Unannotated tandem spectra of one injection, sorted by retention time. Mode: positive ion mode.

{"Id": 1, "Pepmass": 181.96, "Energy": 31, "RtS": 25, "mzs": [105.14, 133.10, 134.10, 135.11, 136.09, 138.23, 140.12, 149.01, 153.06, 154.07, 162.00, 163.07, 164.01, 165.10], "intensities": [7, 51, 100, 45, 7, 3, 2, 6, 3, 4, 4, 13, 23, 4]}

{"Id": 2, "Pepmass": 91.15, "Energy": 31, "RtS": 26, "mzs": [59.33, 63.30, 73.16, 74.48], "intensities": [2, 7, 100, 3]}

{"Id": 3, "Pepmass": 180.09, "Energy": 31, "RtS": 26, "mzs": [105.15, 123.11, 132.16, 133.11, 134.14, 135.13, 137.14, 138.20, 145.23, 147.11, 148.05, 149.99, 151.06, 152.10, 161.22, 162.03, 163.10], "intensities": [4, 3, 5, 44, 52, 14, 3, 3, 3, 5, 3, 2, 12, 9, 14, 30, 100]}

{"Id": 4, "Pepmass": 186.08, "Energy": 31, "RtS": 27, "mzs": [77.06, 95.05, 97.20, 104.10, 109.20, 110.16, 111.20, 120.05, 121.18, 123.26, 126.13, 138.19, 139.12, 140.17, 143.06, 149.09, 150.36, 151.20, 153.03, 157.08, 158.12, 166.46, 167.12, 168.23, 169.00, 170.00], "intensities": [5, 7, 3, 8, 3, 28, 6, 9, 3, 22, 3, 3, 16, 5, 11, 7, 3, 13, 4, 16, 7, 5, 65, 34, 100, 79]}

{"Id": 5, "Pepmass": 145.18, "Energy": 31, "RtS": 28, "mzs": [85.13, 86.11, 98.29, 99.10, 102.06, 103.20, 127.04], "intensities": [100, 6, 2, 9, 2, 7, 74]}

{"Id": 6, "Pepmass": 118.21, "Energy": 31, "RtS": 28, "mzs": [58.10, 59.15, 60.19, 72.17, 73.15, 74.32, 75.12, 76.11, 86.12, 87.13, 89.26, 90.14, 91.18, 99.29, 100.17, 101.04, 118.21], "intensities": [7, 10, 3, 100, 5, 2, 11, 6, 4, 2, 2, 15, 8, 6, 44, 24, 20]}

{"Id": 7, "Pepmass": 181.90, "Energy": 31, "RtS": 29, "mzs": [123.08, 133.11, 134.14, 135.11, 136.18, 138.23, 140.09, 149.06, 153.08, 154.12, 162.02, 163.26, 164.04, 165.13], "intensities": [3, 45, 100, 47, 6, 3, 3, 7, 4, 5, 4, 16, 19, 3]}

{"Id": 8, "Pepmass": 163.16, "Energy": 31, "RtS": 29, "mzs": [89.08, 101.05, 105.14, 107.06, 117.06, 118.09, 118.97, 121.16, 131.07, 131.98, 134.00, 135.09, 136.09, 144.21, 145.10, 146.04, 147.08, 149.94], "intensities": [27, 7, 5, 100, 9, 13, 6, 3, 6, 44, 32, 5, 3, 3, 17, 10, 3, 4]}

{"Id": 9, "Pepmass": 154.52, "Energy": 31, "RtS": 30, "mzs": [67.13, 81.14, 83.13, 85.09, 93.17, 94.23, 95.10, 96.23, 97.20, 98.28, 99.17, 107.00, 108.10, 109.15, 110.13, 111.11, 112.23, 113.12, 117.25, 119.13, 123.16, 126.11, 127.06, 136.00, 137.06, 138.15, 145.57], "intensities": [2, 5, 4, 2, 25, 6, 15, 3, 5, 2, 5, 2, 14, 47, 21, 10, 7, 7, 2, 2, 7, 14, 12, 93, 100, 4, 6]}

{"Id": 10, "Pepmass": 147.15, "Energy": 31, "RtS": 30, "mzs": [58.23, 72.16, 73.21, 75.14, 112.21, 129.14, 130.15], "intensities": [3, 50, 3, 26, 13, 100, 10]}

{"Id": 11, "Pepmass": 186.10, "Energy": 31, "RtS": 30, "mzs": [77.17, 95.00, 97.21, 100.18, 104.06, 109.45, 110.10, 111.20, 120.09, 123.10, 125.17, 126.13, 129.13, 138.21, 139.10, 140.12, 141.10, 142.89, 149.20, 150.37, 151.21, 153.15, 157.10, 158.12, 167.08, 168.23, 169.09, 170.01], "intensities": [7, 11, 3, 2, 9, 2, 27, 5, 15, 20, 3, 2, 2, 5, 13, 4, 3, 18, 5, 2, 10, 3, 14, 4, 63, 28, 85, 100]}

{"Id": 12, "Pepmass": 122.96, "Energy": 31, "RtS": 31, "mzs": [57.15, 67.17, 77.19, 79.06, 81.09, 93.06, 94.01, 95.13, 100.23, 104.47, 105.12, 113.35, 114.08, 114.81, 123.14], "intensities": [15, 11, 2, 11, 100, 6, 9, 59, 9, 11, 13, 8, 8, 7, 10]}

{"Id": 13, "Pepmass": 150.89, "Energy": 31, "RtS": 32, "mzs": [93.17, 104.06, 107.12, 109.19, 118.10, 122.24, 123.16, 126.97, 131.92, 132.94], "intensities": [4, 2, 43, 9, 4, 3, 16, 4, 20, 100]}

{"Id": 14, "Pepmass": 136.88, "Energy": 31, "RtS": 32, "mzs": [81.24, 91.02, 93.10, 94.13, 95.19, 103.07, 104.13, 105.10, 107.02, 108.09, 109.03, 109.96, 116.10, 117.05, 118.04, 118.97, 122.06, 123.07, 127.30, 128.29, 137.08], "intensities": [12, 24, 44, 6, 18, 8, 17, 5, 8, 19, 26, 3, 4, 9, 100, 65, 4, 2, 4, 8, 9]}

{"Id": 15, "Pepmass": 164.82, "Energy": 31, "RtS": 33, "mzs": [95.16, 104.10, 105.05, 107.11, 108.12, 109.11, 115.82, 117.08, 118.08, 119.08, 120.09, 121.05, 122.32, 123.22, 131.12, 131.98, 133.06, 134.05, 136.01, 137.15, 145.98, 147.00, 148.04, 149.23, 149.98, 165.02], "intensities": [3, 2, 3, 5, 2, 3, 2, 7, 29, 6, 3, 12, 5, 11, 8, 100, 18, 46, 12, 10, 73, 68, 3, 3, 7, 14]}

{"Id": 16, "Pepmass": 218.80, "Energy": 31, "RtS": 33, "mzs": [200.96, 218.77], "intensities": [100, 5]}

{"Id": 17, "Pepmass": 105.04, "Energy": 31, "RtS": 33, "mzs": [87.14], "intensities": [100]}

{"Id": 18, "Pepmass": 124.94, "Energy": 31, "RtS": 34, "mzs": [69.13, 81.16, 82.16, 84.19, 85.06, 92.15, 93.05, 95.46, 97.14, 98.16, 101.76, 103.17, 104.63, 106.42, 107.14, 109.11, 110.31, 115.11, 115.73], "intensities": [2, 9, 3, 6, 12, 3, 4, 2, 26, 10, 6, 8, 2, 9, 6, 3, 3, 100, 10]}

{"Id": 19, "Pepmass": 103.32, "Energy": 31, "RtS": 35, "mzs": [71.07, 85.02, 86.13], "intensities": [4, 12, 100]}

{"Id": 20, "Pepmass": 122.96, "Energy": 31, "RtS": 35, "mzs": [57.21, 67.17, 77.06, 78.97, 81.20, 93.46, 94.09, 95.17, 104.23, 105.14, 123.13], "intensities": [15, 7, 2, 13, 100, 4, 8, 45, 3, 18, 13]}

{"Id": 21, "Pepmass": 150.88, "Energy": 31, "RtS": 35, "mzs": [93.06, 107.15, 109.16, 123.17, 126.93, 132.93], "intensities": [3, 23, 5, 10, 4, 100]}

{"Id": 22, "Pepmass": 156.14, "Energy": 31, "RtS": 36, "mzs": [95.07, 110.10, 111.10], "intensities": [3, 100, 3]}

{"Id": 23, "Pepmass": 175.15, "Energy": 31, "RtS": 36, "mzs": [60.13, 70.19, 72.14, 112.16, 114.28, 116.07, 130.15, 140.14, 157.14, 158.14], "intensities": [48, 6, 2, 6, 3, 53, 36, 3, 79, 100]}

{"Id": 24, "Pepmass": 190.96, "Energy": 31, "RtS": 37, "mzs": [122.89], "intensities": [100]}

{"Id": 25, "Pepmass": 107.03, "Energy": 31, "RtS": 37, "mzs": [79.18, 87.86, 89.21, 106.94], "intensities": [14, 12, 10, 100]}

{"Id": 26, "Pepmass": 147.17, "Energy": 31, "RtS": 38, "mzs": [129.25, 130.21], "intensities": [7, 100]}

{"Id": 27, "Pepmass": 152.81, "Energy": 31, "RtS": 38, "mzs": [85.10, 93.24, 122.33, 123.86, 125.09, 134.28, 135.23, 135.99, 138.04], "intensities": [31, 100, 21, 83, 15, 28, 64, 48, 23]}

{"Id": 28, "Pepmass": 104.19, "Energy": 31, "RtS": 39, "mzs": [60.10, 61.27, 104.20], "intensities": [100, 3, 43]}

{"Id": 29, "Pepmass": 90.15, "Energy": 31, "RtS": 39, "mzs": [61.13, 61.90, 72.10], "intensities": [2, 5, 100]}

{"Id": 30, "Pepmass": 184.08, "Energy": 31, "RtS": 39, "mzs": [60.15, 71.20, 86.14, 87.19, 125.01, 166.08], "intensities": [13, 3, 100, 5, 25, 3]}

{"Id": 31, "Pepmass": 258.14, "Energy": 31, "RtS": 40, "mzs": [104.12], "intensities": [100]}

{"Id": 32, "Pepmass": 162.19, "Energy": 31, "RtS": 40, "mzs": [60.14, 61.13, 85.15, 102.10, 103.10, 104.14], "intensities": [83, 4, 5, 24, 100, 4]}

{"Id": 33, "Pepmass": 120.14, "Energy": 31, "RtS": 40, "mzs": [74.09, 102.08], "intensities": [89, 100]}

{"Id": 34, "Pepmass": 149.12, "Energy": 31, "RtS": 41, "mzs": [102.09, 130.06, 131.12], "intensities": [19, 100, 11]}

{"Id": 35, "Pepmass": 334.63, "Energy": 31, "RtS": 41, "mzs": [98.97, 127.10, 144.91, 148.09, 154.99, 163.05, 165.12, 169.19, 170.15, 172.19, 173.11, 243.13, 261.11, 316.17, 317.16], "intensities": [8, 2, 2, 6, 4, 5, 2, 3, 5, 5, 19, 6, 100, 2, 6]}

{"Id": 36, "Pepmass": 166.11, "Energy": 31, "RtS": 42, "mzs": [56.11, 74.08, 75.07, 102.13, 131.04, 147.92, 149.04], "intensities": [6, 35, 100, 4, 7, 7, 76]}

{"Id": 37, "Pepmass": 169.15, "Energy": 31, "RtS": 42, "mzs": [56.12, 74.08, 75.11, 77.13, 78.08, 102.04, 123.07, 134.10, 141.21, 150.07, 151.02, 152.04], "intensities": [7, 44, 3, 22, 100, 4, 4, 7, 2, 3, 28, 82]}

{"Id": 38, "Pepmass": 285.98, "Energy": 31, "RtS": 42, "mzs": [268.01], "intensities": [100]}

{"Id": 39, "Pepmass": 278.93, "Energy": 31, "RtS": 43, "mzs": [204.81, 243.12, 260.95], "intensities": [3, 2, 100]}

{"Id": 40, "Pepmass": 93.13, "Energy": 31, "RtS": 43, "mzs": [57.15, 75.21], "intensities": [8, 100]}

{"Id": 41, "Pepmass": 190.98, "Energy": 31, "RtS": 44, "mzs": [57.10, 75.15, 93.07, 99.01], "intensities": [3, 6, 100, 11]}

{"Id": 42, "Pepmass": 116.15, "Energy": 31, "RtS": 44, "mzs": [70.12], "intensities": [100]}

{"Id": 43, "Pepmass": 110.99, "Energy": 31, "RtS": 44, "mzs": [55.12, 57.07, 65.15, 67.13, 68.36, 69.17, 70.17, 79.16, 81.21, 82.10, 83.16, 93.24, 94.21, 95.01, 103.20, 111.08], "intensities": [15, 9, 4, 13, 63, 67, 10, 7, 3, 28, 100, 70, 5, 4, 7, 14]}

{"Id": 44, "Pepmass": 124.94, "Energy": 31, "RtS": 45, "mzs": [57.18, 61.23, 67.32, 68.17, 69.17, 79.21, 80.19, 81.19, 82.25, 83.10, 84.18, 89.12, 96.22, 97.17, 98.23, 106.11, 107.17, 108.22, 109.18, 125.15], "intensities": [11, 5, 6, 21, 23, 14, 10, 40, 31, 13, 15, 3, 18, 100, 7, 25, 64, 12, 7, 2]}

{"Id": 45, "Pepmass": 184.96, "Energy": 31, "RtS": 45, "mzs": [57.17, 75.12, 86.23, 93.08, 110.03, 139.15, 157.15, 167.16], "intensities": [3, 5, 3, 100, 5, 5, 2, 9]}

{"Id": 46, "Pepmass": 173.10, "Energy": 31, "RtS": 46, "mzs": [99.02, 154.97], "intensities": [100, 3]}

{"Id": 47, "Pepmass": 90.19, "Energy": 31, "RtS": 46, "mzs": [61.05, 61.70, 72.18], "intensities": [2, 9, 100]}

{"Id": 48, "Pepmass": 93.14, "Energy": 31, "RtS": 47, "mzs": [57.13, 75.16], "intensities": [8, 100]}

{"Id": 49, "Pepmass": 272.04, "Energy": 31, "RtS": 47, "mzs": [93.18, 254.89], "intensities": [6, 100]}

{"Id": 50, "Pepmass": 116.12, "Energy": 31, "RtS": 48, "mzs": [70.10], "intensities": [100]}

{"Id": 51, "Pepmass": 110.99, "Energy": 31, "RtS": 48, "mzs": [55.05, 64.98, 67.25, 68.17, 69.19, 81.09, 83.10, 92.08, 93.14, 94.15, 95.17, 101.22, 111.14], "intensities": [11, 3, 11, 13, 42, 4, 100, 5, 73, 12, 3, 4, 12]}

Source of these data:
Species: Rattus norvegicus
Mass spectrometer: Thermo Q Exactive Orbitrap
Method: positive mode, reversed phase C18-PFP
Material: brain tissue
This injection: chromatography: Reversed phase; ACE Excel 2 C18-PFP (100 x 2.1mm, 2um)
Project: Cocaine administration and withdrawal
